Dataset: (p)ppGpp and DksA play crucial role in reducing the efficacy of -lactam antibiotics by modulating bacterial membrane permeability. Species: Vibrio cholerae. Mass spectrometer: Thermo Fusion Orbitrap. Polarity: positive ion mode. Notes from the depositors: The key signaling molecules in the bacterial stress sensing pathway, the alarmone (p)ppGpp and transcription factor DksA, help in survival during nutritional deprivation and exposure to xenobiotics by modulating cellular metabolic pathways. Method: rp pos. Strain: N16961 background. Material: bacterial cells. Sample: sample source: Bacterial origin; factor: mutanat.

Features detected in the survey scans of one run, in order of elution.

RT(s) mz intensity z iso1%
625 358.3681 2.8e7 1 23
625 718.5383 3.1e6 1 44
625 740.5204 2.3e5 1 44
625 769.4990 1.8e5 1 44
625 747.5170 1.5e5 1 44
625 680.4863 1.3e5 1 40
625 380.3501 1.2e5 - -
625 749.5335 6.1e4 1 46
625 215.1254 5.9e4 - -
625 551.5041 5.2e4 - -
626 472.3633 1.8e5 - -
626 328.3575 1.5e5 - -
626 378.7464 9.8e4 2 49
626 530.3881 7.1e4 - -
626 221.1900 6.1e4 - -
626 428.4100 5.9e4 - -
628 314.3419 1.0e6 - -
628 315.1567 1.4e5 - -
628 293.1748 1.3e5 - -
630 205.1587 4.8e5 1 15
630 298.3469 2.4e5 1 21
630 123.0805 1.0e5 - -
632 452.2773 7.1e6 1 23
632 270.3156 4.6e5 1 20
632 474.2591 4.4e5 1 22
632 328.3211 1.5e5 1 20
632 704.4862 9.2e4 1 41
632 245.6157 6.0e4 - -
632 554.5507 5.4e4 1 43
632 395.2769 5.3e4 1 21
634 384.3474 2.4e6 1 25
634 338.3418 7.6e5 1 24
634 416.3735 1.3e5 1 27
634 321.2400 5.9e4 - -
634 545.4162 5.8e4 1 36
635 372.3473 2.0e6 1 24
635 406.3293 9.3e5 1 25
635 543.4004 7.1e5 1 30
635 486.3789 4.8e5 1 30
635 591.4961 7.0e4 1 37
637 309.2037 3.5e5 1 16
637 335.1652 2.1e5 1 18
637 311.2581 2.0e5 1 22
637 357.1471 1.7e5 1 15
637 483.2718 1.7e5 1 23
637 505.2537 1.4e5 1 24
637 465.2612 1.0e5 1 28
637 287.2217 7.7e4 - -
637 304.2483 7.4e4 - -
637 341.2000 5.2e4 - -
639 355.2150 9.8e4 - -
639 685.4357 8.3e4 1 55
639 377.1969 6.5e4 - -
641 744.5535 8.5e5 1 43
641 284.2948 3.6e5 1 18
641 293.2087 3.4e5 - -
641 712.4887 3.3e5 1 40
641 259.2057 1.5e5 - -
641 663.4538 1.1e5 1 49
641 594.5821 8.7e4 - -
642 690.5071 6.0e6 1 40
642 272.2584 2.1e5 - -
642 676.4916 9.1e4 1 37
644 455.3343 4.8e5 1 26
644 415.3418 1.6e5 1 24
644 450.3789 1.3e5 1 22
644 228.2322 1.3e5 - -
644 421.2230 8.9e4 - -
644 319.2843 6.6e4 - -
644 433.3524 6.3e4 - -
644 647.4647 5.3e4 - -
644 443.2051 5.3e4 - -
646 381.2976 3.6e6 1 23
646 341.3051 1.8e6 1 22
646 364.2612 9.1e5 1 20
646 359.3157 6.7e5 1 22
646 739.6057 2.4e5 - -
646 399.3582 2.0e5 - -
646 443.2680 1.7e5 1 25
646 321.2401 1.6e5 1 17
646 376.3422 1.0e5 - -
646 664.4920 9.5e4 1 54
646 459.2404 9.0e4 - -
646 427.2906 8.2e4 - -
648 364.7306 1.5e5 2 38
648 299.2581 1.3e5 1 19
648 313.2738 8.1e4 1 20
648 371.2583 7.1e4 - -
648 303.2319 6.2e4 - -
648 356.7419 5.7e4 2 48
650 456.4413 1.1e6 1 30
650 283.2632 1.1e5 1 22
650 465.2495 7.4e4 - -
650 323.2557 5.6e4 - -
651 256.2635 3.4e5 1 15
651 526.5195 6.3e4 1 34
651 766.5350 5.3e4 - -
653 507.3293 8.9e4 1 28
653 463.3030 8.7e4 - -
653 366.3731 7.5e4 1 31
653 502.3739 7.3e4 - -
653 365.7387 6.9e4 2 43
653 419.2769 6.3e4 - -
653 328.2847 5.8e4 - -
655 325.2350 1.5e6 1 18
655 454.2930 8.1e5 - -
655 303.2531 2.7e5 - -
655 558.4368 1.2e5 - -
655 722.5052 1.2e5 1 27
655 285.2425 1.0e5 - -
655 590.4264 9.4e4 1 33
655 634.4528 9.1e4 1 33
655 546.4001 8.9e4 - -
655 595.3820 7.3e4 1 34
655 551.3555 7.2e4 1 29
655 678.4797 6.5e4 - -
655 639.4081 6.4e4 - -
655 683.4342 5.6e4 - -
657 684.4574 2.6e5 1 37
657 738.5279 1.7e5 1 49
657 261.2213 6.5e4 1 17
657 589.4805 5.2e4 - -
658 662.4758 6.2e6 1 39
658 349.1809 1.5e5 1 18
658 714.5053 1.2e5 1 46
658 350.7150 1.1e5 2 44
658 371.1628 6.7e4 - -
658 610.5404 5.3e4 1 39
658 584.5251 5.1e4 1 41
660 468.3896 1.7e5 1 25
660 473.3450 1.7e5 1 24
660 517.3711 1.6e5 1 25
660 429.3188 1.6e5 1 22
660 561.3974 1.3e5 1 26
660 310.3105 1.1e5 1 18
660 428.3372 1.1e5 - -
660 605.4231 9.1e4 1 31
660 424.3634 8.4e4 1 20
660 640.6240 5.8e4 1 46
662 512.4158 2.1e5 1 29
662 556.4419 1.7e5 - -
662 496.3398 1.3e5 1 27
662 600.4682 1.3e5 1 33
662 644.4943 9.4e4 1 34
662 451.3632 8.2e4 - -
662 336.3262 8.1e4 - -
662 495.3894 7.0e4 1 28
662 649.4500 6.4e4 1 37
662 688.5207 5.7e4 1 33
662 539.4154 5.5e4 - -
664 454.2931 1.5e7 1 23
664 692.5228 3.0e6 1 40
664 476.2748 2.8e5 - -
666 381.2977 2.9e7 1 23
666 359.3158 6.8e6 1 21
666 739.6059 6.8e6 1 46
666 376.3424 5.6e6 1 23
666 341.3051 2.4e6 1 23
666 443.2680 5.5e5 1 22
666 397.2715 4.7e5 1 22
666 730.5380 4.6e5 1 46
666 557.4434 3.2e5 2 64
666 427.2906 2.5e5 1 27
666 459.2403 2.1e5 1 24
666 736.5972 2.0e5 - -
666 704.5224 1.6e5 1 41
666 801.5763 1.1e5 1 54
666 549.4549 1.1e5 2 105
666 267.2683 8.4e4 - -
666 565.4293 7.8e4 2 88
666 404.3737 7.7e4 - -
666 299.2945 5.4e4 - -
667 716.5223 1.8e6 1 43
667 537.3948 6.4e5 1 31
667 746.5698 2.3e5 1 50
667 718.6319 2.3e5 1 45
667 494.5660 1.5e5 1 36
667 720.5545 1.3e5 1 47
667 378.2896 8.5e4 - -
669 338.3419 6.3e6 1 23
669 284.2948 4.0e5 1 19
669 532.4395 3.8e5 1 30
669 515.4129 2.8e5 1 37
669 361.3272 1.1e5 - -
669 416.3558 9.1e4 1 24
669 675.6759 8.9e4 - -
669 341.2663 8.6e4 - -
669 385.2925 8.2e4 - -
669 543.8846 6.7e4 2 57
669 615.4959 5.9e4 - -
671 484.4725 1.8e6 1 31
673 480.3087 1.0e7 1 26
673 502.2904 4.1e5 1 25
673 344.3160 1.7e5 - -
673 259.6314 1.0e5 - -
673 604.3816 5.2e4 - -
674 596.5977 2.5e6 1 42
674 582.5822 5.7e4 1 35
676 636.4599 5.4e5 1 38
676 660.4597 2.9e5 1 36
676 584.5613 1.7e5 1 36
678 393.2401 7.1e4 - -
680 690.5071 1.6e7 1 41
680 712.4885 5.1e5 1 41
680 526.4314 2.4e5 1 27
680 482.4051 2.3e5 1 26
680 443.3343 2.2e5 1 26
680 487.3605 2.1e5 1 27
680 612.5925 1.9e5 1 40
680 570.4575 1.8e5 1 29
680 531.3868 1.8e5 1 32
680 485.2874 1.7e5 1 24
680 467.2769 1.4e5 1 24
680 575.4128 1.4e5 1 36
680 438.3789 1.4e5 1 21
680 614.4839 1.2e5 - -
680 465.3787 1.0e5 1 26
680 399.3081 9.3e4 1 25
680 507.2694 8.8e4 - -
680 619.4390 8.4e4 - -
680 509.4049 8.0e4 1 32
680 658.5103 8.0e4 1 37
680 394.3528 7.1e4 - -
680 421.3524 6.8e4 1 31
680 553.4308 6.7e4 - -
680 372.7168 6.4e4 - -
680 377.3262 5.8e4 - -
680 387.3469 5.8e4 - -
682 540.5353 8.8e6 1 37
682 693.5145 2.1e5 - -
682 409.3288 2.0e5 1 24
682 300.2897 1.7e5 - -
682 356.7418 1.5e5 2 47
682 597.5202 1.1e5 1 37
682 404.3735 6.5e4 - -
683 356.3523 1.2e5 1 25
683 709.4801 1.1e5 2 91
685 256.2635 4.5e5 - -
685 364.7307 4.4e5 2 43
685 710.4838 5.6e4 - -
687 568.5665 6.6e6 1 41
687 625.5514 6.2e5 1 41
687 405.3211 7.7e4 - -
689 353.2663 2.2e6 1 21
689 313.2738 1.4e6 1 20
689 427.3031 4.4e5 1 24
689 331.2843 4.1e5 1 21
689 415.2368 2.5e5 - -
689 387.3105 2.2e5 1 20
689 422.3477 1.2e5 - -
689 529.8691 1.1e5 2 64
690 494.3241 3.2e5 1 25
690 670.4679 1.2e5 1 44
692 662.4756 2.7e6 1 38
692 511.3031 2.2e5 1 25
692 101.0962 1.6e5 - -
692 493.2925 1.6e5 1 28
692 259.2057 1.2e5 1 16
692 533.2851 1.1e5 1 24
692 87.0806 1.0e5 - -
692 336.3262 5.8e4 - -
692 695.4633 5.1e4 2 54
694 350.7150 1.2e5 2 36
694 684.4575 1.1e5 1 41
694 732.5172 7.0e4 1 37
694 378.7469 5.2e4 2 53
696 743.4833 2.6e5 1 43
696 339.1843 2.0e5 - -
696 377.7385 1.8e5 2 45
696 240.2015 5.2e4 - -
696 369.7496 5.1e4 - -
696 740.5200 5.0e4 - -
698 228.2322 1.3e5 - -
698 529.8690 1.3e5 - -
698 406.3293 5.9e4 - -
699 718.5391 1.6e6 1 49
699 549.4877 7.1e5 1 41
699 721.5013 2.6e5 1 45
699 552.4136 8.3e4 1 33
699 353.1833 5.5e4 - -
701 353.2664 4.1e7 1 21
701 331.2845 1.1e7 1 20
701 683.5435 9.9e6 1 41
701 716.5227 9.2e6 1 42
701 348.3111 6.0e6 1 21
701 313.2738 4.3e6 1 21
701 680.5348 2.6e6 2 91
701 515.3964 2.5e6 2 67
701 369.2402 1.1e6 1 18
701 745.5136 7.3e5 1 42
701 282.2792 5.8e5 1 21
701 708.0153 5.0e5 2 84
701 672.5461 4.4e5 2 109
701 507.4075 4.0e5 2 77
701 695.0069 2.5e5 2 78
701 431.2091 2.1e5 1 20
701 523.3824 1.7e5 2 60
701 350.2580 1.7e5 2 46
701 575.5034 1.6e5 1 40
701 634.4442 1.3e5 1 37
701 623.5358 1.3e5 1 35
701 729.5360 1.2e5 - -
701 710.5047 1.2e5 2 92
701 239.2370 1.2e5 - -
701 730.5386 1.1e5 1 29
701 521.4565 8.8e4 1 30
701 700.0266 8.5e4 2 100
701 271.2631 8.4e4 - -
701 355.0367 8.0e4 - -
701 351.5089 7.9e4 - -
701 376.3418 6.3e4 - -
701 715.4798 6.1e4 - -
701 680.9930 5.6e4 2 95
701 341.2685 5.0e4 - -
703 415.2368 2.2e6 1 21
703 399.2592 4.3e5 1 25
703 407.2750 6.2e4 - -
704 391.2843 5.4e5 1 27
704 413.2663 4.4e5 1 30
704 743.5431 2.0e5 - -
704 439.2034 8.0e4 - -
706 542.8768 2.4e5 2 70
708 364.7307 1.6e5 2 30
708 457.3500 1.0e5 1 23
708 378.7468 9.8e4 2 45
708 501.3763 6.3e4 - -
708 496.4209 6.1e4 1 28
708 540.4471 5.7e4 1 30
708 452.3946 5.4e4 - -
710 512.5039 8.5e5 1 33
710 377.7385 5.7e5 2 45
710 738.5044 3.8e5 1 38
710 87.0806 1.0e5 - -
710 369.7497 9.6e4 2 56
710 759.4478 9.0e4 1 41
710 735.4959 6.8e4 2 81
710 769.4991 6.8e4 1 45
719 116.9861 1.2e6 1 2
719 149.0123 4.8e5 1 3
719 84.9599 4.6e5 1 1
719 301.1687 1.5e5 1 18
719 381.2976 5.9e4 1 24
720 134.9966 4.8e5 1 3
720 102.9704 1.2e5 - -
720 101.0033 7.6e4 - -
720 140.9525 7.0e4 - -
720 101.0085 5.1e4 - -
722 133.0347 2.5e5 1 14
722 283.2244 2.0e5 1 17
722 162.9914 9.7e4 - -
724 297.2400 3.9e5 1 18
733 155.0295 9.3e4 - -
733 162.9914 8.0e4 - -
735 127.0346 1.0e5 - -
735 118.9791 5.5e4 - -
751 181.0287 6.2e4 - -
756 125.0390 1.9e5 - -
756 153.0339 7.3e4 - -
